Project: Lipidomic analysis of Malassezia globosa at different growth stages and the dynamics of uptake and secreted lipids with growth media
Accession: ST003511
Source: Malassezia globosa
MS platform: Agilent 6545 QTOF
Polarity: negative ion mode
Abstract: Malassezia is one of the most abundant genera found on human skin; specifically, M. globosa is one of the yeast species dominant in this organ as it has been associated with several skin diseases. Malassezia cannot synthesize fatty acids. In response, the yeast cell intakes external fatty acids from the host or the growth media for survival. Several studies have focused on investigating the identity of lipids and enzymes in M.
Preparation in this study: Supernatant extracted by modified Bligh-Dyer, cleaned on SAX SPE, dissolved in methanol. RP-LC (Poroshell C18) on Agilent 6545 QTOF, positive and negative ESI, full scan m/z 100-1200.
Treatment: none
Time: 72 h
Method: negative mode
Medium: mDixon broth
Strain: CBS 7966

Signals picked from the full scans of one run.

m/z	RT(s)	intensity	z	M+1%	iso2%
130.017	1495	4.2e3	-	-	-
105.017	1495	4.3e3	-	-	-
204.018	1496	2.1e3	-	-	-
746.615	1497	3.8e3	1	41	-
276.058	1499	2.7e3	-	-	-
104.021	1503	2.5e3	-	-	-
103.057	1509	2.9e3	-	-	-
277.055	1514	4.1e3	-	-	-
205.014	1516	2.4e3	-	-	-
204.056	1517	4.2e3	-	-	-
1033.988	1520	1.5e5	1	19	4
205.053	1521	1.3e4	-	-	-
132.923	1533	2.0e3	-	-	-
104.021	1554	2.2e3	-	-	-
1033.988	1593	1.3e5	-	-	-
115.002	1600	2.7e3	-	-	-
112.986	1601	1.3e4	-	-	-
134.865	1601	2.2e3	-	-	-
128.998	1602	2.0e3	-	-	-
415.318	1604	2.1e3	-	-	-
445.318	1608	3.6e3	-	-	-
458.318	1609	2.7e3	-	-	-
461.329	1609	2.1e3	-	-	-
459.315	1610	5.5e3	-	-	-
471.382	1610	2.2e3	-	-	-
415.312	1611	2.5e3	-	-	-
248.961	1611	3.1e3	-	-	-
443.351	1612	2.4e3	-	-	-
325.185	1614	3.1e3	1	29	-
415.309	1614	2.6e3	-	-	-
134.894	1614	2.2e3	-	-	-
311.170	1616	2.7e3	1	30	-
339.201	1616	2.5e3	-	-	-
447.314	1616	2.4e3	-	-	-
293.179	1617	3.2e3	-	-	-
755.626	1617	3.0e3	1	68	-
488.313	1617	2.2e4	-	-	-
485.316	1618	5.4e3	-	-	-
487.311	1618	7.8e4	-	-	-
489.315	1619	6.7e3	-	-	-
429.304	1619	2.7e3	-	-	-
143.901	1619	2.6e3	-	-	-
417.323	1620	3.7e3	-	-	-
486.313	1620	3.6e4	-	-	-
116.928	1621	2.6e3	-	-	-
530.321	1623	2.3e3	-	-	-
462.314	1625	4.3e3	1	34	12
531.318	1625	3.8e3	-	-	-
132.923	1626	5.0e3	-	-	-
490.320	1626	2.1e3	-	-	-
514.326	1626	5.0e3	-	-	-
516.324	1626	3.3e3	-	-	-
461.311	1627	1.3e4	-	-	-
515.323	1628	8.4e3	-	-	-
460.314	1628	7.9e3	-	-	-
103.002	1629	2.5e3	-	-	-
115.921	1630	6.2e3	-	-	-
104.001	1630	3.7e3	-	-	-
505.319	1630	2.1e3	-	-	-
104.997	1630	6.7e3	-	-	-
130.017	1634	4.2e3	-	-	-
175.004	1634	2.8e3	-	-	-
147.009	1636	2.1e3	-	-	-
233.009	1638	2.3e3	-	-	-
159.009	1639	8.8e3	-	-	-
203.017	1640	3.4e3	-	-	-
131.014	1641	6.4e3	-	-	-
161.004	1641	2.4e3	-	-	-
174.007	1641	2.0e3	-	-	-
149.004	1643	3.4e3	-	-	-
158.012	1643	6.5e3	-	-	-
204.017	1645	3.7e3	-	-	-
202.019	1645	2.5e3	-	-	-
205.014	1646	4.7e3	-	-	-
221.025	1646	2.1e3	-	-	-
133.010	1649	6.1e3	-	-	-
177.017	1649	2.8e3	-	-	-
179.013	1653	2.4e3	-	-	-
160.008	1654	2.1e3	-	-	-
207.010	1655	2.5e3	-	-	-
176.020	1656	2.1e3	-	-	-
220.027	1657	2.1e3	-	-	-
178.017	1657	2.0e3	-	-	-
132.013	1661	4.8e3	-	-	-
123.902	1662	5.6e3	-	-	-
125.900	1671	4.5e3	-	-	-
222.023	1679	2.1e3	-	-	-
223.798	1690	2.8e3	-	-	-
221.800	1690	2.1e3	-	-	-
155.011	1698	2.5e3	-	-	-
134.009	1701	3.4e3	-	-	-
153.016	1704	2.5e3	-	-	-
1033.988	1705	8.6e4	-	-	-
178.016	1731	2.1e3	-	-	-
966.001	1733	1.0e5	-	-	-
135.005	1753	4.1e3	-	-	-
1033.988	1766	9.1e4	-	-	-
168.836	1788	2.1e3	-	-	-
967.003	1833	2.3e4	-	-	-
158.012	1853	2.2e3	-	-	-
